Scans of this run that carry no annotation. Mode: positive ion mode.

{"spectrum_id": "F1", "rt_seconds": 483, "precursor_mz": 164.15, "mass_to_charge": [54.035,72.938,81.046,90.949,107.087,113.965,122.072,131.975,135.105], "int": [3,26,3,10,4,100,6,24,4]}

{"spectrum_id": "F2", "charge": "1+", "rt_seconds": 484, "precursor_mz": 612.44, "mass_to_charge": [64.067,81.071,93.071,95.087,203.054,317.211,318.214,612.436], "int": [9,4,3,4,4,100,29,28]}

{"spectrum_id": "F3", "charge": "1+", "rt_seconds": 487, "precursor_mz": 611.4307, "mass_to_charge": [71.086,81.070,95.086,109.102,315.194,317.209,318.211,319.225,611.429], "int": [3,3,6,3,3,100,7,5,61]}

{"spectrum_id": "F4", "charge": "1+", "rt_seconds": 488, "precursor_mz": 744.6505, "mass_to_charge": [57.071,60.045,67.055,69.071,72.045,74.061,81.070,83.086,93.070,95.086,97.102,107.086,109.102,119.086,121.101,133.101,135.117,157.101,280.264,298.274,708.629,709.633], "int": [9,71,11,11,8,100,19,10,9,20,9,10,11,10,9,9,8,9,17,12,12,11]}

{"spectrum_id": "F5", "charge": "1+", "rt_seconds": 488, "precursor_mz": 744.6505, "mass_to_charge": [57.071,60.045,67.055,69.071,71.086,72.045,74.061,81.071,83.086,95.086,97.102,107.086,109.102,119.086,135.117,157.102,280.264,298.274,393.353,708.629,726.637,744.653], "int": [9,72,9,11,9,9,100,18,10,20,8,8,11,9,8,9,20,16,8,20,11,12]}

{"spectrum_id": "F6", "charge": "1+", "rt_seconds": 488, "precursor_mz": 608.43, "mass_to_charge": [117.034,145.029,146.032,177.055,178.058], "int": [3,37,5,100,18]}

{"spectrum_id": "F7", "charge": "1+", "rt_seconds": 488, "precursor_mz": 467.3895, "mass_to_charge": [57.071,67.055,69.071,81.071,93.070,95.086,105.070,107.086,109.102,119.086,121.101,123.117,133.101,135.117,137.133,145.101,147.117,149.133,161.133,173.133,187.148,227.179], "int": [12,11,16,75,13,100,11,24,43,12,24,37,23,23,83,14,14,17,12,10,10,10]}

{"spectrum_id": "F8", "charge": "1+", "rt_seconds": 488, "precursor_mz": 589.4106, "mass_to_charge": [145.029,146.032,177.055,178.058], "int": [29,3,100,15]}

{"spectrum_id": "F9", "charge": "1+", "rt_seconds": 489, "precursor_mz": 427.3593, "mass_to_charge": [63.999,69.071,81.071,83.086,93.071,95.086,97.065,107.086,109.065,109.102,119.086,121.102,133.102,135.117,147.117,149.133,159.117,161.133,163.149,175.149,177.164,427.358], "int": [31,49,60,38,31,85,100,56,90,75,31,62,26,55,38,32,27,40,27,28,37,73]}

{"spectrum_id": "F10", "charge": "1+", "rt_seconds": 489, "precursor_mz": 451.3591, "mass_to_charge": [69.071,81.071,95.086,107.086,109.102,119.086,121.102,123.117,133.102,135.117,145.102,147.117,149.133,161.133,163.149,175.149,189.164,201.164,203.180,215.180,241.196,391.337], "int": [33,61,82,54,57,46,47,31,54,34,31,49,47,44,54,61,66,100,47,35,32,83]}

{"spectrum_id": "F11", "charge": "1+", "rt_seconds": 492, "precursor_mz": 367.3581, "mass_to_charge": [55.055,57.071,67.055,69.071,71.086,81.071,83.086,85.102,93.070,95.086,97.065,97.102,107.086,109.102,111.117,121.102,123.117,125.097,135.117,139.112,149.133,163.149], "int": [34,100,23,76,74,50,63,46,23,55,18,51,31,30,19,31,14,13,36,15,23,15]}

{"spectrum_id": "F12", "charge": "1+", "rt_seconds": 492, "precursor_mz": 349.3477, "mass_to_charge": [55.055,57.071,67.055,69.071,71.086,79.055,81.071,83.086,85.102,93.070,95.086,97.065,97.102,107.086,109.102,111.117,121.102,123.117,135.117,137.133,149.133,331.336], "int": [36,43,37,100,28,9,67,84,14,20,76,7,73,18,44,28,32,23,26,9,13,8]}

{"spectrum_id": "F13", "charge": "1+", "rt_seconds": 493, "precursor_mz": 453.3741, "mass_to_charge": [57.071,69.071,81.071,83.086,89.061,95.086,107.086,109.102,121.102,123.118,135.117,137.133,149.133,173.133,175.149,187.037,187.149,201.165,203.180,215.180,243.212,393.356], "int": [15,30,72,16,17,100,18,43,27,37,19,74,16,15,18,16,16,16,16,15,15,19]}

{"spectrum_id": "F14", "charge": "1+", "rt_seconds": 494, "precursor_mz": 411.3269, "mass_to_charge": [55.055,57.071,64.019,69.071,81.071,83.086,93.071,95.086,97.102,107.086,109.102,119.086,121.102,123.117,133.102,135.117,145.101,147.117,149.133,157.101,159.117,411.322], "int": [15,21,17,100,42,31,16,38,10,23,24,12,23,13,16,16,15,15,11,11,13,23]}

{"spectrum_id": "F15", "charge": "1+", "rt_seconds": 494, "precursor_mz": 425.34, "mass_to_charge": [55.055,57.071,69.071,81.071,83.086,93.071,95.086,107.086,109.102,119.086,121.102,123.117,133.101,135.117,137.133,145.101,147.117,149.133,161.133,163.149,191.180,425.341], "int": [25,32,60,77,73,30,100,56,81,34,57,43,47,49,30,26,37,43,29,30,34,91]}

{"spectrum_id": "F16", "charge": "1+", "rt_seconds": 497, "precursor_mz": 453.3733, "mass_to_charge": [69.070,81.070,93.070,95.086,105.070,107.086,109.101,119.086,121.101,123.117,133.101,135.117,147.117,159.117,161.133,175.148,187.037,187.148,189.164,196.133,201.164,203.179], "int": [28,49,27,100,27,45,60,49,53,30,30,39,32,27,28,39,32,27,75,27,31,46]}

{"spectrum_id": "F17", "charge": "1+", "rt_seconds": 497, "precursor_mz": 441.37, "mass_to_charge": [69.070,81.070,83.086,95.086,107.086,109.101,119.086,121.101,123.117,133.101,135.117,147.117,149.133,159.116,175.148,177.164,187.149,189.164,203.179,204.184,287.236,441.372], "int": [18,27,11,47,25,30,14,26,17,19,26,16,16,14,13,12,12,17,14,12,18,100]}

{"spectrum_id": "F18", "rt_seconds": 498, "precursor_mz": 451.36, "mass_to_charge": [81.070,95.086,105.070,107.086,109.101,119.086,121.101,133.101,135.117,145.101,147.117,159.117,161.133,163.148,175.148,187.148,189.164,201.164,203.180,215.179,295.242,391.336], "int": [60,100,44,62,61,73,58,57,49,43,57,54,49,38,74,52,77,89,53,44,59,96]}

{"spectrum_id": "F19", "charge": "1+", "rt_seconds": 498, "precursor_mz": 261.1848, "mass_to_charge": [93.070,95.086,105.070,107.086,119.086,121.101,131.085,133.101,145.101,147.117,159.081,159.117,173.096,173.132,177.091,187.112,187.148,191.107,192.110,201.164,202.167,229.159], "int": [7,13,6,12,16,8,15,22,32,16,12,41,12,21,9,9,8,67,6,100,7,20]}

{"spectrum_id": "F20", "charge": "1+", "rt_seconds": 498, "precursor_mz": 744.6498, "mass_to_charge": [57.071,60.045,67.055,69.071,74.061,81.070,83.086,95.086,97.102,107.086,109.102,121.102,280.264,282.279,300.289,310.274,311.296,312.298,328.284,708.628,726.641,744.646], "int": [12,79,9,17,100,21,37,19,12,9,13,11,10,27,16,9,16,19,9,20,12,11]}

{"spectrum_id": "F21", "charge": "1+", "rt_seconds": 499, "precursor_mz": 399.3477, "mass_to_charge": [57.071,67.055,69.071,71.086,81.071,83.086,93.071,95.086,97.102,105.071,107.086,109.102,119.086,121.101,123.117,135.117,145.102,147.117,149.133,159.118,296.296,311.298], "int": [94,18,59,74,100,61,18,96,44,16,59,69,37,59,18,52,33,45,40,16,36,27]}

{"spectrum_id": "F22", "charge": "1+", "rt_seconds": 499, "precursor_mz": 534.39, "mass_to_charge": [117.034,145.029,146.032,177.055,178.059], "int": [3,42,6,100,16]}

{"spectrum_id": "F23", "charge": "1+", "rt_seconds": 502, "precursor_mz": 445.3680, "mass_to_charge": [57.071,69.071,71.086,81.070,83.086,85.102,95.086,97.102,107.086,109.102,119.086,121.102,123.117,133.101,135.117,145.101,147.117,159.117,161.132,165.091,197.045,381.352], "int": [57,89,66,72,58,41,100,41,51,64,31,42,43,39,39,60,55,71,51,44,39,63]}

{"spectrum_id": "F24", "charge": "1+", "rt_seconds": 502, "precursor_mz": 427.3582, "mass_to_charge": [57.071,63.943,69.071,71.086,81.071,83.086,93.071,95.086,97.102,107.086,109.102,121.102,123.117,133.102,135.117,145.102,147.117,159.117,161.133,165.092,241.196,381.353], "int": [53,30,94,47,75,67,35,100,46,51,69,42,47,39,35,47,58,47,44,81,34,54]}

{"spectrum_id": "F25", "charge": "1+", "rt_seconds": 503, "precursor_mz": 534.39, "mass_to_charge": [117.034,145.029,146.032,177.055,178.058], "int": [4,42,5,100,16]}

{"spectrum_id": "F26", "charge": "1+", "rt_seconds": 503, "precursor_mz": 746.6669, "mass_to_charge": [57.071,60.045,63.985,67.055,69.071,71.086,74.061,81.071,83.086,95.086,109.101,121.101,135.117,157.101,265.253,282.279,300.290,328.286,393.352,710.644,728.655,746.665], "int": [11,85,12,10,10,10,100,18,12,18,13,11,10,10,16,37,28,14,12,22,13,15]}

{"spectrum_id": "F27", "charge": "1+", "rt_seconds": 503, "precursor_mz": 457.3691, "mass_to_charge": [57.071,69.071,71.086,81.070,83.050,83.086,95.086,97.065,97.102,107.086,109.065,109.101,119.086,121.101,123.081,133.101,135.117,147.117,159.117,161.133,253.196,271.206], "int": [9,14,8,14,8,12,20,100,8,10,97,12,8,11,12,8,7,9,8,7,8,8]}

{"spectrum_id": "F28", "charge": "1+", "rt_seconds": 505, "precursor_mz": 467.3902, "mass_to_charge": [63.980,67.055,69.071,81.071,83.087,95.086,107.086,109.102,119.086,121.102,123.117,133.102,135.117,147.117,149.133,161.133,175.149,177.164,189.165,191.180,203.180,217.196], "int": [35,23,27,62,26,100,46,75,28,55,31,27,54,39,39,36,26,27,23,32,35,39]}

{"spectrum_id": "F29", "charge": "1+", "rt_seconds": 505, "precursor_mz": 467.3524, "mass_to_charge": [69.071,81.071,95.086,105.071,107.086,109.102,119.086,121.102,123.117,133.102,135.117,147.117,149.133,161.133,163.148,175.149,177.164,189.164,191.180,203.180,217.196,467.352], "int": [7,14,21,7,13,14,8,14,8,7,10,8,11,8,6,7,9,7,6,7,6,100]}

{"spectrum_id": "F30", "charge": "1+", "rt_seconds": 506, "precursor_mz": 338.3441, "mass_to_charge": [55.055,57.071,67.055,69.071,71.087,81.071,83.087,85.103,86.061,95.087,97.066,97.102,100.077,107.087,109.102,111.082,111.118,114.093,121.103,125.097,135.118,149.134], "int": [31,80,27,96,54,54,100,28,16,50,26,82,26,23,33,24,38,26,36,16,33,30]}

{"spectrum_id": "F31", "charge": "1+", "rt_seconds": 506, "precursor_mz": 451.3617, "mass_to_charge": [81.071,95.087,105.071,107.087,109.102,119.087,121.103,133.103,145.103,147.118,159.118,161.134,163.150,173.134,175.150,177.166,187.150,189.166,201.166,203.181,215.182,391.340], "int": [47,89,29,49,73,56,52,93,31,52,40,36,67,34,85,54,31,100,97,85,86,73]}

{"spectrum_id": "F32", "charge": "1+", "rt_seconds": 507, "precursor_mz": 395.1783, "mass_to_charge": [57.071,69.071,71.086,81.071,83.086,95.087,98.098,109.102,145.102,159.118,182.155,311.120,395.178], "int": [4,6,3,5,3,6,100,4,3,4,18,53,3]}

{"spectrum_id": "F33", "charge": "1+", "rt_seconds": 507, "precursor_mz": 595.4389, "mass_to_charge": [57.071,67.055,69.071,71.087,81.071,95.087,107.087,109.102,119.087,121.102,123.118,133.102,135.118,147.118,311.297,312.300,317.211,318.213,373.239,395.259], "int": [4,8,7,4,13,15,4,9,4,3,4,4,4,4,19,3,100,7,26,32]}

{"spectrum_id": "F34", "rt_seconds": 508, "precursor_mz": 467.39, "mass_to_charge": [69.071,81.071,89.060,93.071,95.086,105.071,107.086,109.102,119.086,121.102,123.117,133.102,135.117,137.133,147.117,149.133,159.117,161.133,191.180,203.180,215.180,229.196], "int": [26,49,20,22,100,23,52,75,39,60,33,34,42,27,33,38,21,26,23,23,19,19]}

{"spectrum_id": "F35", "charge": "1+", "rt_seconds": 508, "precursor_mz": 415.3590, "mass_to_charge": [57.071,69.071,71.086,81.071,83.086,85.102,95.086,97.102,105.070,107.086,109.102,119.086,121.102,123.117,133.102,135.117,147.117,149.097,159.117,175.112,397.348,415.357], "int": [45,47,54,79,43,27,100,54,25,37,54,28,30,27,26,33,32,30,41,61,58,30]}

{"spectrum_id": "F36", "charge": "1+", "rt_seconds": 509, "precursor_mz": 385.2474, "mass_to_charge": [57.071,64.097,71.086,81.071,102.013,118.974,160.995,273.121,274.123,385.246], "int": [4,9,4,3,37,6,70,100,4,33]}

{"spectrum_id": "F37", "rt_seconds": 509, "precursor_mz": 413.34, "mass_to_charge": [57.071,69.071,71.086,81.071,83.086,85.102,93.070,95.086,97.102,107.086,109.102,111.117,121.102,123.117,135.117,137.060,149.133,163.148,173.097,177.164,261.258,289.252], "int": [40,52,47,99,48,21,27,82,37,47,53,22,42,26,61,100,29,30,34,19,24,24]}

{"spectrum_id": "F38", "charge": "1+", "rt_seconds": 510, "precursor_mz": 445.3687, "mass_to_charge": [55.055,57.071,69.071,71.086,81.071,83.086,93.070,95.086,97.102,105.070,107.086,109.102,119.086,121.102,133.101,145.101,159.117,165.091,171.117,177.091,185.133,203.106], "int": [38,73,91,42,74,74,42,100,44,43,60,49,61,63,39,34,37,100,63,35,35,36]}

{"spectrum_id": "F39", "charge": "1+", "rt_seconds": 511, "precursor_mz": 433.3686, "mass_to_charge": [57.071,69.071,71.086,81.070,83.086,85.102,95.086,97.102,109.102,135.081,151.076,152.079,163.075,167.070,177.091,191.107,415.358], "int": [12,8,10,28,7,6,11,4,5,5,100,5,9,3,8,15,4]}

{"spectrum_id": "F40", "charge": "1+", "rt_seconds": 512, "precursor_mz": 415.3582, "mass_to_charge": [55.055,57.071,69.071,71.086,81.071,83.086,85.102,93.071,95.086,97.102,107.086,109.102,119.086,121.102,133.102,135.118,149.133,151.076,175.113,191.108,397.348,415.357], "int": [27,37,32,33,74,36,27,30,86,31,45,38,30,33,28,25,27,100,37,33,34,29]}

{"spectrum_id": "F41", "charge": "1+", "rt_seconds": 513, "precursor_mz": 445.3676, "mass_to_charge": [55.055,57.071,69.070,71.086,81.070,83.086,85.102,95.086,97.101,139.075,149.096,165.091,171.116,177.091,189.127,191.106,202.099,203.106,203.143,205.122,217.122,231.138], "int": [23,51,58,35,20,42,21,23,28,19,21,100,18,32,37,23,19,26,29,21,58,46]}

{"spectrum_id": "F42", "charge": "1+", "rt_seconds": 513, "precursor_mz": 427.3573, "mass_to_charge": [55.055,57.071,69.070,71.086,81.070,83.086,84.089,95.086,97.101,107.086,109.101,121.101,133.101,147.117,159.117,175.111,253.195,271.206,409.346,427.356], "int": [25,15,38,9,11,100,4,7,12,5,5,4,3,3,3,4,4,4,4,4]}

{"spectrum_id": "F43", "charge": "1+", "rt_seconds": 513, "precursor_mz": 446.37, "mass_to_charge": [55.055,57.071,69.071,71.087,81.071,83.087,85.103,95.087,97.102,119.050,139.076,149.097,165.093,171.119,177.093,189.129,191.108,203.109,203.145,205.124,217.124,231.140], "int": [31,53,65,39,25,49,21,24,29,43,22,26,100,18,25,29,20,28,25,20,51,46]}

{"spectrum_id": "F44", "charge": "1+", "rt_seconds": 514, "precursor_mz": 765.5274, "mass_to_charge": [64.058,67.055,69.071,81.071,93.071,95.087,107.087,109.103,119.087,120.020,121.102,133.027,133.103,135.118,147.118,189.093,190.096,245.153,304.167,305.171,747.524,765.534], "int": [10,4,4,12,6,11,9,7,5,5,6,89,4,5,4,39,6,7,100,6,17,58]}

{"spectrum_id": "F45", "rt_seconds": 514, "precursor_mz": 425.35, "mass_to_charge": [55.055,57.071,69.071,71.087,81.071,83.087,93.071,95.087,97.102,107.087,109.102,121.102,123.118,133.102,135.118,137.061,147.118,161.134,189.093,189.166,286.196,425.344], "int": [25,17,36,7,15,100,5,14,14,8,11,6,5,9,6,11,5,4,5,6,6,5]}

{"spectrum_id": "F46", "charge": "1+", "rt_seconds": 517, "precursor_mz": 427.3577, "mass_to_charge": [55.055,57.071,69.071,71.086,81.070,83.086,93.070,95.086,97.102,107.086,109.102,121.101,123.118,135.117,147.117,149.133,161.133,165.091,175.112,189.091,203.107,203.179], "int": [30,23,47,13,23,100,10,30,20,13,19,17,10,12,10,12,9,44,8,10,23,8]}

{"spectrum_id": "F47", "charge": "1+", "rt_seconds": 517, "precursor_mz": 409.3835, "mass_to_charge": [69.070,81.070,83.086,93.070,95.086,97.101,107.086,109.102,121.101,123.117,133.101,135.117,137.133,147.117,149.132,161.132,163.148,189.164,191.180,203.180,205.195,217.195], "int": [27,45,21,23,100,16,42,85,67,51,19,45,26,24,66,27,32,21,46,16,15,25]}

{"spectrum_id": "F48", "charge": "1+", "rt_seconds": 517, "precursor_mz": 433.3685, "mass_to_charge": [57.071,64.097,69.071,71.086,81.071,83.086,85.102,95.086,97.102,109.102,135.081,151.076,152.079,155.071,163.075,167.071,177.091,191.107,415.359,433.366], "int": [13,8,9,10,29,5,6,13,4,6,6,100,6,3,8,4,6,16,4,3]}

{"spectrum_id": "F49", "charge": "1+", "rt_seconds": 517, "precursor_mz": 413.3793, "mass_to_charge": [57.071,69.071,71.086,81.071,93.070,95.086,97.102,105.070,107.086,109.102,119.086,121.102,133.102,135.117,145.101,147.117,159.117,161.133,173.133,199.148,213.164,395.369], "int": [40,53,33,67,29,64,31,34,39,51,32,33,42,37,40,47,100,52,52,29,38,42]}

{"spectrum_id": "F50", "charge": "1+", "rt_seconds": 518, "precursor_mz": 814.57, "mass_to_charge": [447.218,461.234,462.238,507.277,508.278,534.263,535.270,536.274,537.277], "int": [5,8,6,9,5,25,100,48,4]}

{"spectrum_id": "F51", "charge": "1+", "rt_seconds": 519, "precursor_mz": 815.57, "mass_to_charge": [81.070,95.086,448.221,461.234,462.236,507.285,508.280,534.263,535.269,536.274,537.277], "int": [5,4,4,5,9,4,9,12,68,100,26]}

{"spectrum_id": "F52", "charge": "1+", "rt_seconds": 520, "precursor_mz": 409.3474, "mass_to_charge": [55.055,57.071,67.055,69.071,71.086,81.070,83.086,89.060,93.070,95.086,97.102,105.070,107.086,109.102,119.086,121.101,123.117,135.117,141.055,145.101,147.117,149.132], "int": [24,30,18,61,27,65,100,19,26,74,25,17,32,46,23,33,41,29,21,18,27,46]}

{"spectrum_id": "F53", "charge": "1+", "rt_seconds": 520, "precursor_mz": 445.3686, "mass_to_charge": [55.055,57.071,69.071,71.086,81.071,83.086,85.102,95.086,97.102,107.086,135.081,137.060,139.075,149.096,151.076,163.076,165.091,171.116,175.112,189.127,191.106,203.107], "int": [22,55,57,44,33,45,20,31,31,16,17,38,26,18,24,16,100,19,18,22,17,31]}

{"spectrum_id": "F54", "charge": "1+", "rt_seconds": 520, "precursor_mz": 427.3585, "mass_to_charge": [57.071,69.071,71.086,81.071,83.086,85.102,93.070,95.086,97.102,107.086,109.102,111.117,121.102,123.117,135.117,137.060,149.133,163.148,165.091,173.096,191.107,427.358], "int": [55,64,54,81,49,38,26,63,35,34,41,22,32,23,52,100,29,28,37,33,27,49]}

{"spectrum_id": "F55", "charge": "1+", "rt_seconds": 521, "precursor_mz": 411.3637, "mass_to_charge": [57.071,69.071,71.086,81.071,83.086,93.071,95.086,97.102,105.071,107.086,109.102,119.086,121.102,123.117,133.101,135.117,145.101,147.117,157.102,159.117,175.112,411.364], "int": [44,71,33,97,56,31,100,37,35,47,58,31,40,29,38,36,37,29,46,51,30,31]}

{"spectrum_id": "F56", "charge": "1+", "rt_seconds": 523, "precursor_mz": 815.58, "mass_to_charge": [81.070,95.086,285.112,448.220,461.234,462.237,463.241,507.284,508.281,534.264,535.269,536.274,537.277], "int": [5,3,4,5,6,9,4,5,10,12,71,100,28]}

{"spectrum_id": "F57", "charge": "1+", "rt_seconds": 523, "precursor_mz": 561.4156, "mass_to_charge": [117.034,145.028,177.055,178.058], "int": [3,38,100,6]}

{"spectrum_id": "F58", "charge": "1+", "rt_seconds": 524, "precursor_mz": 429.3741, "mass_to_charge": [55.055,57.071,64.052,69.071,71.086,81.071,83.086,85.102,95.086,97.065,97.102,107.086,109.102,123.117,135.117,159.117,163.112,165.092,175.112,191.108,411.364,429.374], "int": [32,44,25,52,37,39,88,16,39,15,25,17,20,14,14,19,20,100,30,16,21,22]}

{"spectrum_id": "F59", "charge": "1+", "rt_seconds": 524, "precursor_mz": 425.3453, "mass_to_charge": [55.055,57.071,64.088,69.071,71.087,81.071,83.087,93.071,95.087,97.102,107.087,109.102,121.102,123.118,133.102,135.118,137.133,147.118,149.133,189.165,191.181,269.192], "int": [32,11,6,41,10,10,100,3,10,12,5,9,4,4,4,6,3,4,4,3,4,3]}

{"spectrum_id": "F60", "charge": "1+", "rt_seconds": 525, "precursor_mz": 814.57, "mass_to_charge": [435.254,447.219,461.235,462.238,507.279,508.283,534.265,535.272,536.275,537.280], "int": [3,5,9,7,8,4,25,100,49,4]}

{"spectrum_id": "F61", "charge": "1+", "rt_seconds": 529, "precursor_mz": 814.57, "mass_to_charge": [63.971,81.070,95.086,435.253,447.217,461.234,462.238,507.278,508.282,534.264,535.271,536.275,537.278], "int": [4,4,3,3,5,8,6,9,4,24,100,48,3]}

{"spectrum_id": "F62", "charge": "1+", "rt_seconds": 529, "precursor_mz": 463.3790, "mass_to_charge": [55.055,57.071,69.071,71.050,71.086,81.071,83.086,85.102,95.086,97.102,99.045,107.086,109.102,111.117,123.117,125.060,127.039,137.060,139.075,167.070,177.092,179.071], "int": [22,70,76,54,66,44,51,35,47,42,9,9,34,22,17,100,68,61,19,36,28,10]}

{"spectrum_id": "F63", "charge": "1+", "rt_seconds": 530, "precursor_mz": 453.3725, "mass_to_charge": [64.013,64.017,81.070,89.060,95.086,107.086,109.101,119.086,121.101,123.117,133.101,135.117,147.117,149.133,161.133,163.148,175.148,177.164,189.164,191.179,201.164,203.179], "int": [11,12,16,13,28,13,21,20,12,8,18,14,16,11,8,9,9,8,45,12,15,100]}

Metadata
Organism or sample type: Euphorbiaceae
MS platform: Q-Exactive Plus
Preparation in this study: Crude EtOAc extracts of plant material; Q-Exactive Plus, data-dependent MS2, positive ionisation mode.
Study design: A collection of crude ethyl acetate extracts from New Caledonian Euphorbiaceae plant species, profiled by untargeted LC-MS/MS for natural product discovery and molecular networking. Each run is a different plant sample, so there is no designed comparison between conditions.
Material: plant crude extract
Method: Q-Exactive Plus, ddMS2, positive mode
Setting: New Caledonia
Extract: ethyl acetate
Study: New Caledonian Euphorbiaceae part1
